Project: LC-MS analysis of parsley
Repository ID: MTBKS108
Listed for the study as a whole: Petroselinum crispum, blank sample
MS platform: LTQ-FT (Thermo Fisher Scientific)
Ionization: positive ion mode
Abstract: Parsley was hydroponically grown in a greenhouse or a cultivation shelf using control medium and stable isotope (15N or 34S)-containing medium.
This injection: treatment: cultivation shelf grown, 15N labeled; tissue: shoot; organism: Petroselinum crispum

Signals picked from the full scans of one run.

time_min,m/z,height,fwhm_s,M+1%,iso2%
10.73,512.7837,2.5e4,10,-,-
10.73,864.6066,2.2e4,10,-,-
10.73,764.6695,2.0e4,10,-,-
10.73,714.6539,1.8e4,10,-,-
10.73,462.7678,1.7e4,10,-,-
10.73,669.6758,1.6e4,8,-,-
10.73,848.6324,1.6e4,10,-,-
10.73,630.6917,1.5e4,10,-,-
10.77,206.8862,1.0e5,17,-,-
10.77,208.8844,1.7e4,14,-,-
10.81,716.6130,1.2e5,11,6,58
10.81,800.5757,7.7e4,9,-,-
10.81,802.5732,5.0e4,9,-,-
10.81,532.7157,4.2e4,14,-,-
10.81,616.6777,3.2e4,11,-,-
10.81,886.5360,2.8e4,9,-,-
10.81,884.5386,2.5e4,9,-,-
10.81,700.6400,2.2e4,11,-,-
10.81,600.7038,1.9e4,14,-,-
10.81,968.5017,1.6e4,9,-,-
10.85,212.8426,8.6e4,7,-,-
10.85,806.5322,5.9e4,16,13,77
10.85,890.4955,2.9e4,11,-,-
10.85,706.5966,2.6e4,18,-,-
10.85,892.4936,2.1e4,11,-,-
10.85,432.7800,1.9e4,20,-,-
10.89,722.5692,1.1e5,18,8,71
10.89,622.6338,3.1e4,13,-,-
10.92,298.8025,6.4e4,18,-,-
10.92,538.6720,4.6e4,13,-,-
10.92,812.4887,2.7e4,11,17,90
10.92,522.6985,2.4e4,13,-,-
10.92,606.6602,1.9e4,18,-,-
10.92,730.5245,1.8e4,13,-,-
10.92,558.6419,1.7e4,13,-,-
10.92,540.6702,1.7e4,13,-,-
10.92,467.7062,1.6e4,13,-,-
10.92,280.8304,1.4e4,18,-,-
10.96,606.6081,8.9e4,11,-,-
10.96,386.7225,7.2e4,11,-,-
10.96,348.7665,6.9e4,9,-,-
10.96,434.7263,6.2e4,11,-,-
10.96,644.5646,6.0e4,11,-,-
10.96,522.6467,4.5e4,7,-,-
10.96,608.6061,4.4e4,11,-,-
10.96,454.7103,3.4e4,11,-,-
10.96,646.5619,3.1e4,11,-,-
10.96,728.5269,2.5e4,11,-,-
10.96,383.7444,2.4e4,11,-,-
10.96,429.2415,2.2e4,71,18,-
10.96,438.7366,2.0e4,13,-,-
10.96,214.8409,1.8e4,11,-,-
10.96,734.4835,1.7e4,7,-,-
10.96,416.7544,1.7e4,11,-,-
10.96,628.5907,1.7e4,11,-,-
10.96,388.7209,1.6e4,11,-,-
10.96,624.6323,1.5e4,13,-,-
11.00,364.7922,2.2e4,20,-,-
11.03,718.6113,6.6e4,11,-,-
11.03,616.6779,3.5e4,9,-,-
11.03,448.7540,3.1e4,20,-,-
11.03,516.7418,2.5e4,20,-,-
11.03,684.6662,1.7e4,11,-,-
11.07,716.6131,9.7e4,9,-,-
11.07,802.5736,4.0e4,9,-,-
11.07,884.5383,2.8e4,9,-,-
11.07,784.6017,1.5e4,9,-,-
11.10,410.9868,3.5e4,9,-,-
11.10,494.9485,2.2e4,9,-,-
11.10,578.9107,2.0e4,11,-,-
11.14,610.7209,7.7e4,11,-,-
11.14,694.6832,6.6e4,11,13,40
11.14,542.8292,6.3e4,9,-,-
11.14,594.7472,5.4e4,11,-,-
11.14,336.9496,4.8e4,9,-,-
11.14,504.8732,4.7e4,9,-,-
11.14,420.9114,4.7e4,9,-,-
11.14,778.6454,3.3e4,13,22,77
11.14,528.7574,3.3e4,13,-,-
11.14,710.7530,3.2e4,11,-,-
11.14,626.7910,3.2e4,11,-,-
11.14,846.6341,2.7e4,11,-,-
11.14,862.6080,2.6e4,11,-,-
11.14,794.7146,2.5e4,11,-,-
11.14,714.6532,2.5e4,13,-,-
11.14,512.7838,2.5e4,13,-,-
11.14,798.6155,2.1e4,11,-,-
11.14,878.6775,2.1e4,11,-,-
11.14,680.7075,2.0e4,13,-,-
11.14,712.7508,1.7e4,9,-,-
11.14,544.8274,1.6e4,9,-,-
11.14,848.6326,1.6e4,11,-,-
11.14,668.6762,1.5e4,11,-,-
11.14,428.8219,1.4e4,13,-,-
11.14,930.5964,1.4e4,11,-,-
11.18,526.7592,1.3e5,13,-,-
11.18,878.5813,1.1e5,11,-,-
11.18,510.7854,9.3e4,13,-,-
11.18,442.7973,8.0e4,13,-,-
11.18,880.5794,7.6e4,11,11,17
